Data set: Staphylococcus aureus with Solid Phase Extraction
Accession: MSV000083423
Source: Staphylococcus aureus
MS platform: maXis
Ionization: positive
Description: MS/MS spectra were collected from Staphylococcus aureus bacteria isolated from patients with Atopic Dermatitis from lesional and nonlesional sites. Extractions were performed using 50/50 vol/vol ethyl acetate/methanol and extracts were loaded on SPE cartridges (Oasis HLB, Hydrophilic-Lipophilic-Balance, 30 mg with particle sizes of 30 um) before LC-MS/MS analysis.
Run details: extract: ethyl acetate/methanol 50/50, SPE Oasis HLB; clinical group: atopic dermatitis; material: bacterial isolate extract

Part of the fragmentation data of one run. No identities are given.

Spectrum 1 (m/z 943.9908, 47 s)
291.9301		4
358.9066		4
361.0310		4
492.6555		4
525.1118		8
560.0646		7
588.7757		5
598.8909		3
643.9764		5
676.6274		3
692.3812		6
770.0003		10
902.0162		3
912.7897		4
927.0585		4
943.9896		100

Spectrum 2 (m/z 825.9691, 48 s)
245.9024		11
247.8988		7
265.9037		8
268.8826		9
335.9109		9
360.8928		8
372.9094		8
431.9186		7
471.9326		9
541.0402		7
574.8101		7
581.9684		13
615.0374		7
622.0400		8
693.9419		10
705.8830		7
822.0208		9
825.9661		100

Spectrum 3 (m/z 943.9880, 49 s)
321.9284		3
398.9834		7
424.4483		8
441.5053		7
454.9346		3
568.0793		4
582.0726		4
587.1013		3
600.1204		4
789.9858		2
940.4792		2
941.9876		8
943.9907		100

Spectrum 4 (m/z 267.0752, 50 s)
137.1364		21
163.1354		15
208.9765		13
237.9601		5
267.0714		100

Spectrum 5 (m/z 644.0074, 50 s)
231.1382		7
259.0775		25
267.0573		18
337.0454		11
350.9367		7
390.8388		6
576.1272		6
606.6528		9
627.2188		5
644.0056		100

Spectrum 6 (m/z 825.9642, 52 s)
238.9578		6
245.8924		17
247.8843		6
264.0948		7
319.9286		6
321.9285		7
337.8907		7
357.9217		7
433.9500		8
445.9458		7
466.9535		6
469.9295		6
487.9250		7
572.9583		7
581.9288		10
622.0464		11
693.9421		13
825.9657		100

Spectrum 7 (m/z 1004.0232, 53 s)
324.7117		5
516.8459		5
615.8729		6
663.7469		6
684.4031		10
689.9691		5
717.0392		8
723.0143		5
789.9293		5
867.6509		5
943.2301		5
943.8597		4
943.9816		100
944.9964		24
948.7403		7
956.2047		3

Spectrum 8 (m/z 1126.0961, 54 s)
188.0385		6
188.0685		65
203.0000		8
205.0376		7
205.0957		100
206.0990		22
207.0899		5
497.7688		4
565.9761		5
644.0189		6
919.0838		6
922.0020		23
922.9821		4
923.0399		7
925.1313		4
944.0262		4
1077.3129		5
1108.7141		5

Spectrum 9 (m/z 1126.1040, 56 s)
188.0681		62
189.0711		18
204.1125		5
205.0955		100
206.0985		10
506.8766		7
565.9812		6
635.9697		6
677.9924		5
779.3461		9
921.9520		4
922.0215		29
923.0040		7
923.0650		4
944.0044		4
961.7578		4
996.0153		5
1105.0945		7

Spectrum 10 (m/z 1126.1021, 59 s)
115.0542		7
188.0672		50
190.0848		4
205.0982		100
206.1021		17
207.7966		3
217.0742		4
261.0724		5
317.0883		4
413.9327		4
433.9625		3
575.9003		3
761.1802		5
790.9020		4
922.0016		30
923.0269		6
943.9767		8
1061.2250		3

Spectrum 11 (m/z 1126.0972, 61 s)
146.0582		6
159.0914		6
188.0290		6
188.0680		73
189.0745		5
205.0958		100
206.1022		12
227.0737		6
249.0570		6
299.9374		4
532.8887		5
645.0103		5
678.0388		5
678.9778		6
790.0211		7
922.0141		24
923.0212		11
924.0386		5

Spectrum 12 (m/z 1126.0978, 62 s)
91.0509		5
159.0833		8
184.7817		4
188.0680		100
189.0703		18
205.0953		96
206.1020		11
209.0814		7
221.0644		6
431.9360		7
493.9665		7
628.1394		4
678.0078		4
814.9424		7
921.8420		9
921.9960		44
922.8567		8
923.0045		7

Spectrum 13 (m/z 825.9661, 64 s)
188.0784		8
195.8976		6
205.0966		17
245.9330		7
258.9558		7
263.9052		23
266.8954		8
287.9439		7
337.8871		5
339.8868		5
423.9706		7
471.9158		8
529.9297		9
622.0154		18
623.0180		8
677.9542		8
693.9513		16
825.9694		100

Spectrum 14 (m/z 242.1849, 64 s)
197.1568		15
201.1734		11
225.1106		21
225.1546		23
226.1635		13
242.1831		100

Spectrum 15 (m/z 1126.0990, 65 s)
188.0155		6
188.0665		25
189.0730		11
205.0958		100
206.0757		4
206.0973		13
212.8823		5
249.9276		6
401.9629		4
565.9716		5
644.0090		5
648.7750		6
789.9650		5
790.0450		4
790.9717		5
921.9238		9
922.0129		27
923.0032		6

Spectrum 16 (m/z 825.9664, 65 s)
205.0921		16
232.8683		8
245.8909		10
263.8933		12
319.9138		11
355.9052		10
358.8760		8
358.9076		11
483.9624		10
539.8919		9
581.9519		22
581.9962		13
622.0244		23
623.0312		21
693.9330		19
695.9232		11
823.8620		11
825.9731		100

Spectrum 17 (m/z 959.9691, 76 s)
284.1040		39
400.6858		19
433.4796		40
451.4871		45
557.9852		24
623.5006		27
631.9579		35
650.5428		14
674.9084		38
717.0939		29
756.8591		29
825.9912		56
904.0025		44
958.0042		100

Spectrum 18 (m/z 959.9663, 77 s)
188.0399		18
385.7060		10
389.9290		21
413.3801		24
470.1247		12
477.1026		15
563.5323		17
609.0213		10
622.0330		16
640.3904		13
657.8657		10
713.9642		9
732.7670		12
734.9066		10
737.0658		15
789.9971		15
957.9966		66
959.9769		100

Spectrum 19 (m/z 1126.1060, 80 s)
188.0331		3
188.0676		36
189.0704		4
205.0947		100
206.1004		8
922.0112		20
923.0100		5

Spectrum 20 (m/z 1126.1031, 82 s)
188.0696		58
189.0726		10
205.0953		100
206.0982		11
921.9336		3
922.0129		39
923.0153		8

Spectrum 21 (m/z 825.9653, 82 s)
188.0689		22
204.9897		10
205.0941		34
228.8859		9
245.8978		13
247.8848		18
263.9023		17
363.9429		11
467.9162		13
477.0002		10
539.9559		9
621.9131		9
622.0215		81
623.0353		10
693.9486		10
711.9487		10
764.9188		9
825.9616		100

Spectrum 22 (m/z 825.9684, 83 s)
137.0584		10
188.0467		13
188.0707		37
205.0575		10
205.0890		30
206.0940		11
207.1024		10
245.9013		16
335.9010		19
455.9858		13
469.9410		11
475.9995		13
621.9753		11
622.0325		86
623.0228		25
693.9474		10
693.9662		12
825.9598		100

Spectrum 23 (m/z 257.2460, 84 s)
222.8826		9
257.2462		100

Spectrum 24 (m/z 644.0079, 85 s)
302.0750		23
321.9140		9
337.0544		13
339.2153		10
439.0867		13
604.2977		8
616.2475		5
644.0070		100

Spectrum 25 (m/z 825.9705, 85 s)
188.0693		24
189.0705		10
195.9032		7
205.1028		9
265.8994		7
266.8815		7
335.9077		10
357.9022		7
423.1777		7
449.9109		8
477.9690		10
512.8759		7
526.9308		9
622.0267		63
623.0323		8
693.9503		13
694.9417		8
825.9757		100

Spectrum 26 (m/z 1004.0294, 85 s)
84.0793		15
474.0970		5
533.0730		5
545.9801		10
711.1496		17
733.9246		8
742.2251		8
940.2253		11
943.1450		9
943.4247		11
943.9936		100
944.7272		5
944.9951		15

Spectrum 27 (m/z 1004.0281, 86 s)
83.0221		10
578.9402		7
598.4252		10
669.9215		5
709.0171		4
731.0605		5
789.9996		6
890.8795		3
922.9969		7
943.8810		8
943.9872		100
944.2855		5
944.8138		8
944.9861		48
950.7012		5
987.2486		5
992.9492		10

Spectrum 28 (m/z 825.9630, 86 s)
188.0653		21
206.0964		9
228.8941		9
236.9574		9
243.9087		11
268.8713		9
283.0985		11
330.0946		9
337.9027		21
350.8826		8
360.8799		8
450.9149		8
581.9222		8
622.0364		62
623.0308		9
685.0233		12
712.0017		10
825.9649		100

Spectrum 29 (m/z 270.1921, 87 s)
86.0945		21
98.0924		15
177.9545		28
211.1494		15
211.2054		15
237.0216		19
242.1973		23
270.1921		100

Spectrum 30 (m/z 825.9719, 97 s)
183.9123		7
227.9292		6
243.9405		7
247.8895		11
264.8842		6
265.8955		7
266.8914		6
273.8867		11
353.9624		7
357.8996		10
465.9998		6
469.9304		8
543.9482		7
581.9448		11
693.9468		19
822.0078		9
823.9425		5
825.9642		100

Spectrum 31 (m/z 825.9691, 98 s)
166.0325		10
195.9653		9
245.8883		9
247.8931		12
248.8945		8
252.9391		9
319.9346		13
321.9487		12
337.8957		10
358.8882		13
561.4342		10
568.1229		8
579.8954		9
581.9426		12
693.8315		9
695.9446		9
695.9836		7
825.9606		100

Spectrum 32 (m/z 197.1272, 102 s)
120.0827		19
129.1080		12
131.0852		5
134.9076		3
147.1111		9
156.9532		9
169.1309		23
172.9546		12
174.9609		9
197.1311		100

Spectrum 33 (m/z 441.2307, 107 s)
145.0967		16
158.0888		10
169.1337		10
185.1440		10
197.1300		12
201.1264		9
213.0876		9
227.0994		24
230.1131		100
231.1121		23
244.0990		14
245.1075		13
326.1744		24
329.1775		11
348.1592		10
355.1862		9
361.0366		9
368.8050		10

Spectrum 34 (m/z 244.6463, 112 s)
101.1108		34
103.0749		21
120.0840		6
129.1011		38
130.0492		22
130.0810		50
147.1096		25
197.1192		21
198.1479		38
204.0515		28
211.0980		23
217.1328		100
226.1136		21
226.1537		21
227.1470		43
243.1117		19
243.1427		19

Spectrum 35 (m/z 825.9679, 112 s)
245.8903		10
245.9060		11
247.8831		14
262.1319		10
266.8788		9
274.1009		10
317.0930		9
337.9196		14
357.8994		12
358.8857		10
393.1264		10
417.0998		11
525.9462		10
543.9638		11
559.9250		8
581.9321		19
823.8163		9
825.9730		100

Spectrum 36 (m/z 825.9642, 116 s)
204.0683		8
228.8807		7
230.9403		7
250.9174		7
261.9083		9
263.9030		10
266.8846		8
339.9026		7
347.9501		9
358.8933		8
375.0262		7
449.8018		7
561.9402		9
564.7778		7
581.9390		8
689.9739		8
693.8298		8
825.9616		100

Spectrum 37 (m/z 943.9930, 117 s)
283.1019		20
284.1222		8
285.1046		9
413.9629		7
415.1458		4
426.0904		6
487.1147		4
504.1089		7
643.9752		5
677.9818		7
683.0677		9
711.8963		6
749.2441		4
798.8930		4
805.6836		6
849.3502		7
943.9922		100

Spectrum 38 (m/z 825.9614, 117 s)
210.0674		10
228.9086		10
245.8867		15
247.9299		18
249.0017		14
254.9126		12
265.9053		21
266.8805		9
268.8542		10
357.9017		14
469.9301		10
523.9366		9
542.1498		9
581.9519		11
583.9313		10
649.1998		9
787.2657		12
825.9689		100

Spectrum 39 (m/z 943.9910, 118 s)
155.8324		8
283.1062		9
333.0566		8
348.9237		7
379.0087		6
426.0353		9
427.1532		6
452.9352		7
458.9817		10
467.9570		11
511.5127		12
685.1862		8
791.0023		7
800.1403		8
825.9542		7
922.0067		8
922.0793		8
943.9933		100

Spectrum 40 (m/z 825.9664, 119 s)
205.0999		7
217.9651		8
224.9324		7
232.9204		6
243.8979		8
263.9020		7
265.9032		7
339.8658		6
451.2805		6
470.9074		10
541.9583		7
556.0081		7
581.9091		6
582.8941		7
582.9487		8
675.8907		7
695.9344		7
825.9686		100

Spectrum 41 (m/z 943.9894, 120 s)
262.1261		11
283.1111		6
363.0864		6
405.0214		11
423.1046		8
466.2214		6
571.2513		6
629.2924		8
630.3248		8
635.0767		6
643.3218		5
657.9910		4
683.0964		4
684.1365		8
769.2100		5
770.2523		4
921.9897		5
943.9935		100

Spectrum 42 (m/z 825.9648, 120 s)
175.1101		12
227.9257		17
245.8910		19
254.9233		9
264.8818		9
283.1099		12
292.9230		9
299.9261		13
321.9260		8
451.8882		10
469.9166		20
471.9169		8
549.6393		12
582.3155		8
671.2264		9
693.9501		18
694.9195		8
825.9636		100

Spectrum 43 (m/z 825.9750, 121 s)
229.9273		48
245.0461		45
247.9286		47
249.9018		48
258.8387		46
258.9585		40
283.0989		38
299.9303		44
306.8918		47
358.8950		57
533.1316		64
558.0599		62
568.1282		38
601.9499		40
629.1966		38
693.9422		64
695.9520		41
822.0076		100

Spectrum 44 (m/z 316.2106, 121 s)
128.1020		47
161.0565		50
176.0882		79
191.0763		34
216.1311		100
240.1317		37
242.0928		43
244.1620		56
245.1261		36
300.1893		51

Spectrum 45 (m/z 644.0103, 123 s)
217.1241		14
219.1028		17
266.1869		11
273.1289		15
452.9662		12
545.2002		13
644.0117		100

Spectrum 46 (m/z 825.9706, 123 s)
246.9220		6
247.8918		8
257.8924		6
267.8020		6
321.9263		7
327.0653		6
330.9645		6
338.9099		6
348.0837		7
362.9394		6
366.1314		6
467.9154		7
469.9107		6
581.9311		10
583.9373		7
693.9075		8
693.9501		13
825.9639		100

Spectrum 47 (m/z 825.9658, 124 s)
171.9518		100
236.9084		49
245.8953		45
247.9420		52
263.8986		45
277.9219		69
321.9299		75
351.0705		48
427.9167		95
431.9580		70
442.9979		79
523.0310		49
523.9351		55
581.1285		65
644.9969		47
678.0049		100
693.9251		77
750.1369		57

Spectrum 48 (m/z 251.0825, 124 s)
174.0400		54
185.9982		19
210.9379		18
247.9996		100

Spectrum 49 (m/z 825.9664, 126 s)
228.9133		51
243.9027		44
251.0869		57
263.9002		58
266.8860		100
268.8868		58
277.9077		69
315.8999		49
337.8951		72
391.9480		56
467.1370		55
469.9055		44
496.3089		54
561.9169		70
603.9799		45
635.5416		55
702.0375		78
823.0117		76

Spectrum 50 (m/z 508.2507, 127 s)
110.0666		17
111.0702		14
175.1165		8
209.0970		10
227.1149		16
228.1196		14
231.1076		5
249.0979		9
249.1358		7
284.0974		7
335.1666		14
391.2082		15
420.1966		4
437.1971		5
438.9310		7
463.2433		7
476.0050		8
508.2519		100

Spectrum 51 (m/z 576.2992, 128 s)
155.0921		16
217.1163		80
218.1185		14
226.1169		13
235.1170		65
249.0965		18
266.1279		73
314.1726		100
315.1750		28
323.1752		13
346.1396		18
363.1710		69
364.1619		14
391.1684		17
428.2123		17
448.2652		25
500.2303		30
571.2562		14

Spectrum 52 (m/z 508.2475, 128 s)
110.0702		51
209.1084		7
210.1047		4
227.1078		22
228.1143		6
241.0610		4
243.0345		3
245.0481		3
247.0415		3
254.1194		4
260.1005		3
279.0879		6
342.1084		4
391.2044		19
419.1980		11
437.2127		5
491.2419		3
508.2498		100

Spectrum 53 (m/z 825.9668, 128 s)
258.9414		10
263.8986		16
337.9109		14
338.8991		11
341.0027		10
357.9069		11
363.1825		15
375.9134		13
449.9077		10
469.9279		16
546.2053		10
552.2078		12
581.9382		23
625.2992		11
668.2856		14
677.9573		10
693.9306		21
825.9650		100

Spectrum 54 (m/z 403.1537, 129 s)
136.0624		22
172.1508		18
181.1355		22
183.1169		13
211.0642		18
227.1028		36
244.0826		15
244.1296		100
244.1651		21
245.1314		13
264.1793		14
278.1542		14
299.2039		44
328.8486		12
360.1087		15
361.1982		12
396.2572		17
403.1595		63

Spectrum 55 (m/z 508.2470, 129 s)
87.0570		9
110.0727		9
155.0899		6
175.1214		9
217.1426		7
223.9825		5
229.1136		6
238.0230		5
240.0929		5
254.0786		8
254.1474		7
258.1429		5
261.0999		5
309.0066		6
391.1984		12
419.2012		14
481.9590		5
508.2481		100

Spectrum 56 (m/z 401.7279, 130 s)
84.0762		8
144.9838		8
147.0753		19
198.1549		9
200.1220		11
203.1208		11
213.0175		8
227.0980		8
233.1192		20
244.1271		100
245.1373		15
299.1780		8
299.2105		20
369.2663		11
387.2086		10
396.2704		8
397.2566		8
401.7311		8

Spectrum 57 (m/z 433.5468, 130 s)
155.1137		28
165.0786		45
188.0826		31
207.1222		34
209.0878		30
217.1165		100
221.1024		60
266.1233		39
285.0980		62
296.1609		45
301.1831		34
314.1689		69
315.1714		51
318.1532		48
332.6556		34
349.1463		49
388.1709		31
388.6750		28

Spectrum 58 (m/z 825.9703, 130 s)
245.8879		19
279.1362		7
326.8959		9
347.1538		7
389.2013		7
441.9317		6
469.9098		13
514.2062		8
543.9645		7
569.1365		7
581.9473		7
582.9434		6
583.9273		6
622.2751		9
695.9449		7
789.9667		8
822.0570		6
825.9669		100

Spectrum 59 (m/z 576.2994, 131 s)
138.0652		15
208.1012		16
217.1146		100
235.1171		33
237.1148		16
249.1005		33
266.1236		24
267.1367		15
314.1671		95
315.1721		41
331.1570		15
332.1299		17
350.1379		21
363.1876		18
364.1840		16
428.2121		36
500.2163		18
576.2979		31

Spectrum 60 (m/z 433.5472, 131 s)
98.0591		23
176.0509		24
192.0795		19
195.1175		24
197.0485		21
215.1252		23
217.1087		60
221.1043		47
238.0618		21
249.0715		24
278.1604		20
285.1025		52
314.1694		100
335.1801		18
346.1693		28
362.1895		18
371.1877		19
388.1656		20

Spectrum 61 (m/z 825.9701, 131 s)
244.8777		21
245.0278		12
245.8911		21
255.0651		12
263.9093		20
266.8897		15
271.3029		13
417.0714		13
448.9110		14
450.8983		12
469.9202		13
471.8940		13
567.9390		12
604.3230		15
656.9626		17
668.7548		12
693.9310		25
825.9581		100

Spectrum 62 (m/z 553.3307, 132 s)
147.0805		22
171.1459		25
183.1411		13
211.1417		19
244.1247		100
245.1165		59
246.1376		18
247.0922		15
251.0835		16
270.9082		11
283.1427		22
293.0881		15
321.9308		16
466.2123		14
473.9479		19
519.0111		32
533.2563		17
553.3369		60

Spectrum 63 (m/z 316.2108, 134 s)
102.0879		27
120.0755		13
123.1139		7
129.0997		15
132.1009		12
156.1147		3
195.0607		8
201.1144		6
240.1308		11
255.1057		7
259.0260		18
271.1619		8
277.1370		5
305.1270		10
316.2078		100

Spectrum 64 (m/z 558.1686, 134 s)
120.0794		39
137.0779		34
164.0789		39
173.1284		38
203.1138		32
245.1048		100
249.1292		28
272.0876		35
283.1446		35
291.0382		35
292.0936		32
333.1599		29
343.2419		36
393.1007		35
440.1697		42
540.1703		37
544.2569		29
555.2301		41

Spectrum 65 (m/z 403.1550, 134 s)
105.0298		7
136.0737		18
148.0571		6
164.0692		10
167.1142		15
169.1368		15
181.1312		16
239.1351		6
244.1291		9
247.1112		9
272.0903		11
287.1239		11
292.1169		8
300.9884		6
303.0573		9
317.0934		13
363.0291		6
403.1588		100

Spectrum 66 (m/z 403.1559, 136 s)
168.0701		7
187.0987		13
195.1008		10
197.1341		9
219.1139		7
220.1252		13
227.1207		8
228.1544		12
245.1275		8
273.1208		8
274.1107		7
280.9381		7
287.1527		6
294.1414		9
379.1893		9
386.2159		10
401.2603		9
403.1525		100

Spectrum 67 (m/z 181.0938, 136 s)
106.9425		94
125.0721		76
153.1012		57
159.9714		100

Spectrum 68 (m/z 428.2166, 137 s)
101.0686		36
110.0681		19
183.1458		17
207.1293		22
211.1471		16
217.1157		100
235.1163		31
252.0823		23
266.1224		37
269.1079		72
296.1636		17
302.1458		26
314.1699		66
315.1772		17
345.1670		26
363.1793		44
380.1411		16
397.1638		51

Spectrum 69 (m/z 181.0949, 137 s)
95.9761		12
125.0625		6
127.1222		13
141.9576		13
155.1080		6
159.9716		11
181.0941		100

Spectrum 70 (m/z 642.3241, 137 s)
129.0983		15
191.0817		15
217.1157		57
218.1221		28
235.1219		14
252.1430		26
266.1249		15
269.1101		53
270.0887		16
294.1154		28
314.1696		100
364.1790		17
391.1737		16
392.1817		25
397.1678		33
408.2240		13
524.3124		20
642.3273		21

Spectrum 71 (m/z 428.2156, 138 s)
101.0686		32
199.1019		27
211.1419		19
217.1165		100
235.1160		58
252.0786		34
266.1229		26
269.1070		82
270.1118		24
296.1577		17
300.1475		15
314.1674		20
315.1718		20
346.1454		16
363.1767		27
380.1831		26
397.1651		32
398.1440		17

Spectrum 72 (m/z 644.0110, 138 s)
207.1131		9
217.0955		9
235.1178		14
259.0685		9
270.1065		8
302.1421		8
314.1674		40
315.1800		13
335.1732		8
363.1770		14
364.1860		8
380.1573		12
380.2041		8
414.6885		8
494.2293		8
586.2670		8
641.8325		11
644.0104		100

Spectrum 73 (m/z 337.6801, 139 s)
115.0849		11
143.1182		74
144.1183		13
169.0991		12
171.1094		41
207.1313		13
229.9491		12
233.1187		14
244.1273		100
246.1307		12
249.0934		9
255.1242		11
262.1088		11
271.2234		16
275.0932		16
280.1560		14
319.1996		10
335.1845		13

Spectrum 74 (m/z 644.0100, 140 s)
126.0511		14
217.1175		26
235.1161		16
269.1041		33
270.1087		17
300.1541		16
306.1942		15
314.0912		15
314.1707		86
346.1508		23
363.1803		15
379.1387		22
403.1410		14
545.3157		15
573.3285		22
641.8263		18
642.3416		14
644.0081		100
